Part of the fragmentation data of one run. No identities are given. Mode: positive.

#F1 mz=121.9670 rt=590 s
121.9658[100];
103.9534[1];
80.9386[1];
80.0312[1];
83.0892[1];
98.9491[1];
82.0650[1]

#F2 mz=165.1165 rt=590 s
124.0864[100];
148.0872[18];
125.0845[12];
125.0730[12];
107.0579[9];
106.0682[4];
83.0630[4];
147.0863[4];
84.0518[3];
124.8439[3]

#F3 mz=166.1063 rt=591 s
124.0864[100];
125.0845[15];
148.0907[7];
84.0471[4];
150.0679[4];
83.0611[3];
149.0790[3];
107.0618[3];
123.0889[3];
148.0670[2]

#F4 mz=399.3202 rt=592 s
397.2952[100];
226.9541[84];
253.0868[56];
183.0577[51];
295.9126[51];
340.1798[49];
337.1143[48];
191.0136[46];
337.1619[46];
116.9739[44]

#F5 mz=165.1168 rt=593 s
124.0875[100];
148.0862[35];
125.0820[28];
84.0438[8];
83.0606[8];
107.0569[7];
126.0763[7];
109.0672[5];
136.1005[5];
108.0086[4]

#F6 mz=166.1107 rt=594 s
124.0870[100];
125.0795[17];
148.0875[12];
123.0896[5];
149.0865[5];
125.1087[4];
127.0915[3];
137.0456[3];
84.0559[3];
126.0792[3]

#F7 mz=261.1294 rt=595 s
261.1299[100];
126.0299[10];
133.0670[5];
90.9755[5];
259.1589[4];
136.1005[4];
233.1499[4];
192.0161[4];
157.0227[3];
124.0871[3]

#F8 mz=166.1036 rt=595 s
124.0864[100];
148.0857[22];
125.0808[20];
149.0814[13];
123.0902[5];
84.0474[5];
107.0600[5];
106.0672[3];
110.0875[3];
83.0607[3]

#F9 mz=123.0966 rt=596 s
83.0603[100];
107.0586[17];
82.0710[14];
80.9368[14];
103.9602[12];
106.0625[11];
108.9415[10];
105.9563[8]

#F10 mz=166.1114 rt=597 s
124.0859[100];
125.0872[20];
148.0860[15];
84.0491[6];
83.0597[5];
106.0663[4];
82.0677[4];
125.0367[3];
133.0300[3];
107.0594[3]

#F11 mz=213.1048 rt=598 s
190.0043[100];
195.1269[93];
162.9508[63];
83.0230[56];
196.1108[49];
162.9976[40]

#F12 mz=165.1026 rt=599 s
124.0863[100];
125.0847[40];
83.0615[22];
148.0845[17];
107.0625[16];
149.0803[6];
106.0974[5];
123.0503[5];
84.0442[4];
137.1284[4]

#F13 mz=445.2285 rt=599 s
443.3358[100];
443.2939[21];
331.9454[20];
315.0987[18];
195.9669[17];
443.2121[16];
101.0738[14];
333.1019[14];
399.9264[13];
389.1678[13]

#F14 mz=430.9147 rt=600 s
226.9539[100];
429.2831[72];
90.9779[46];
158.9631[28];
365.1302[23];
428.3056[21];
429.1696[10];
218.9180[9];
135.0023[8];
428.2290[8]

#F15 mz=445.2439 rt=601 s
443.3366[100];
399.2341[31];
443.2325[24];
389.1710[20];
90.9753[18];
133.0829[14];
345.1812[13];
315.0974[12];
331.9445[12];
170.0289[11]

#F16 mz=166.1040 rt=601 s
124.0875[100];
125.0818[36];
148.0877[13];
107.0589[7];
84.0417[6];
81.0341[4];
84.0660[4];
126.0901[4];
150.0712[3];
80.9452[3]

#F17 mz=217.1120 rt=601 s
80.9482[100];
175.0989[18];
90.9758[18];
175.1220[18];
202.1026[16];
192.9873[12];
178.1540[11];
184.0999[11];
201.1320[11];
148.9281[10]

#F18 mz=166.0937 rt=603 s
124.0874[100];
148.0897[12];
107.0599[10];
125.0796[10];
126.0815[5];
83.0609[4];
148.0694[4];
149.0806[4];
156.8150[3];
150.0612[3]

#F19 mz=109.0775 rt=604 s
109.0758[100];
80.9401[12];
93.0446[10];
98.9476[7]

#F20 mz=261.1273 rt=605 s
261.1305[100];
90.9756[10];
126.0265[9];
204.1229[5];
189.0629[5];
144.9816[4];
193.9838[4];
217.0822[4];
158.9622[3];
219.0977[3]

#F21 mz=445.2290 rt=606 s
443.3352[100];
399.2285[14];
443.2178[14];
443.2889[13];
259.0279[12];
226.9526[11];
235.0945[11];
234.0225[8];
333.1059[8];
323.1895[6]

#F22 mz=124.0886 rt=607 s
124.0864[100];
107.0595[1];
83.0600[1];
121.9645[1]

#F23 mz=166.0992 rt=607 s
166.0992[100];
124.0872[81];
125.0797[19];
83.0610[10];
148.0860[9];
149.0836[6];
149.0394[2];
123.0915[2];
126.0690[2];
84.0640[2]

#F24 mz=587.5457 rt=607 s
587.5508[100];
584.3979[13];
496.8969[12];
408.8874[12];
235.1743[11];
216.9142[11];
337.1016[11];
408.9480[10];
585.3501[9];
226.9457[9]

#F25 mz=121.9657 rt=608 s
121.9658[100];
103.9572[1]

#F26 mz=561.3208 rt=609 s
561.3250[100];
559.3823[76];
559.5186[75];
515.3210[11];
456.2703[9];
559.3049[9];
132.9878[8];
337.1043[8];
357.1728[8];
467.3772[8]

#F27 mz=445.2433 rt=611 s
443.3362[100];
226.9490[21];
443.2622[21];
195.9716[18];
389.1787[16];
315.1011[14];
87.9771[13];
263.9570[13];
377.1558[12];
289.1199[12]

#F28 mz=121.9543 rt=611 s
80.9398[100];
98.9502[70];
82.0628[41]

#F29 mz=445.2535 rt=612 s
443.3311[100];
195.9688[31];
389.1687[26];
443.2568[21];
331.9509[21];
90.9782[20];
399.2342[17];
263.9520[16];
333.1085[16];
390.1691[15]

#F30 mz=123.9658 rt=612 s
123.9638[100];
83.0601[14]

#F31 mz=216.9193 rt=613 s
90.9777[100];
134.0733[32];
136.0857[26];
148.0101[18];
148.9332[18];
80.9511[16];
161.0871[16];
192.1247[16];
174.0983[15];
199.0537[15]

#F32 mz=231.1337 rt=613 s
231.1345[100];
147.0136[37];
162.9987[36];
148.0846[27];
189.1114[20];
149.0707[20];
104.0088[19];
184.9823[15];
87.9785[14];
202.1192[13]

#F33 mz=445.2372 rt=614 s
445.2370[100];
443.3344[34];
331.9447[9];
389.1711[8];
399.2302[8];
443.2255[7];
443.2611[6];
226.9433[6];
179.0699[6];
195.9762[5]

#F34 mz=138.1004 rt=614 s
138.1029[100];
121.0544[6];
105.0735[5];
95.0580[5];
95.0851[5];
121.0824[4];
82.0554[4];
97.0743[4]

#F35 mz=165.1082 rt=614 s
124.0878[100];
148.0883[31];
125.0792[27];
83.0595[10];
107.0613[9];
149.0828[6];
106.0418[6];
126.0850[5];
109.0750[4];
122.0696[4]

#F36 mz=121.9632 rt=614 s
121.9657[100];
98.9491[1];
103.0849[1]

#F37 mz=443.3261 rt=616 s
443.3312[100];
226.9516[20];
333.1078[16];
389.1727[14];
441.2146[12];
170.0328[12];
259.0273[12];
263.9588[11];
104.0094[11];
331.9525[11]

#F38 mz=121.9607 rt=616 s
103.9565[100];
95.0655[57];
90.9342[39];
102.9824[32];
108.9446[32]

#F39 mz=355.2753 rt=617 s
171.0012[100];
353.1816[100];
353.2619[91];
226.9573[87];
212.0395[80];
89.0589[78];
216.9151[78];
223.0895[74];
88.1126[59];
353.0617[59]

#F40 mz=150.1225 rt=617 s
109.0732[100];
134.0703[64];
144.9574[33];
123.0740[29];
108.9483[27];
91.0528[26];
124.9678[26];
135.0644[26];
123.9641[25];
80.9462[22]

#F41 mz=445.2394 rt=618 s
445.2390[100];
443.3336[37];
259.0358[9];
389.1731[8];
443.2150[8];
315.0947[7];
399.2389[7];
195.9684[6];
177.0255[6];
331.9457[6]

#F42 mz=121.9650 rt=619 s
121.9654[100];
103.9531[1];
103.0045[1]

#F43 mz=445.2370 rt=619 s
445.2377[100];
443.3264[17];
263.9603[5];
399.2314[5];
90.9781[4];
343.1647[4];
226.9457[4];
177.0280[3];
105.0029[3];
341.1651[3]

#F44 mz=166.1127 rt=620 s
124.0864[100];
125.0850[22];
148.0860[8];
149.0879[4];
81.0428[4];
123.0933[3];
83.0591[2];
109.0699[2];
82.0271[2];
85.0386[1]

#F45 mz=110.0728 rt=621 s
110.0698[100];
100.9482[6];
82.9323[4]

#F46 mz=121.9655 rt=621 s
121.9656[100];
80.9412[1];
103.9579[1];
80.0483[1];
108.0781[1]

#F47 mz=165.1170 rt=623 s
124.0858[100];
148.0860[12];
125.0825[12];
123.0932[7];
83.0595[6];
136.0815[5];
149.0590[4];
147.0933[3];
81.0462[3];
148.1121[3]

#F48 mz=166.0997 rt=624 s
124.0865[100];
166.0986[87];
125.0814[11];
123.0927[7];
148.0836[6];
83.0564[5];
125.1013[4];
126.1120[4];
133.9412[3];
126.0766[2]

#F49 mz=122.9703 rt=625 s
122.9668[100];
83.0620[64];
107.0611[28];
103.9538[20];
84.0834[18];
82.9376[17];
105.9530[17];
98.9453[14];
100.9486[14];
106.0667[10]

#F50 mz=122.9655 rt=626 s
122.9681[100];
83.0606[39];
107.0597[26];
80.9409[22];
98.0762[13];
82.0549[13]

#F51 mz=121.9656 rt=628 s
121.9657[100];
103.9548[1]

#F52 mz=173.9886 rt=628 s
160.0975[100];
173.9879[79];
133.0621[37];
96.0786[34];
131.0517[33];
107.9667[25];
148.0758[24];
172.0882[24]

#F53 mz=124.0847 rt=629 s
124.0867[100];
83.0612[2];
121.9653[1]

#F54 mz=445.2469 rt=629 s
443.3343[100];
399.2376[22];
389.1686[19];
177.0291[18];
101.0727[16];
443.1892[16];
443.2168[13];
175.9591[13];
243.9452[12];
442.2261[12]

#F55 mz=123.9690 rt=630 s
83.0614[100];
107.0591[55]

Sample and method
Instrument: impact
Sample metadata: run type: blank; method: C18 reverse phase, ESI positive, Maxis Impact HD
Title: Malawi Legume Study
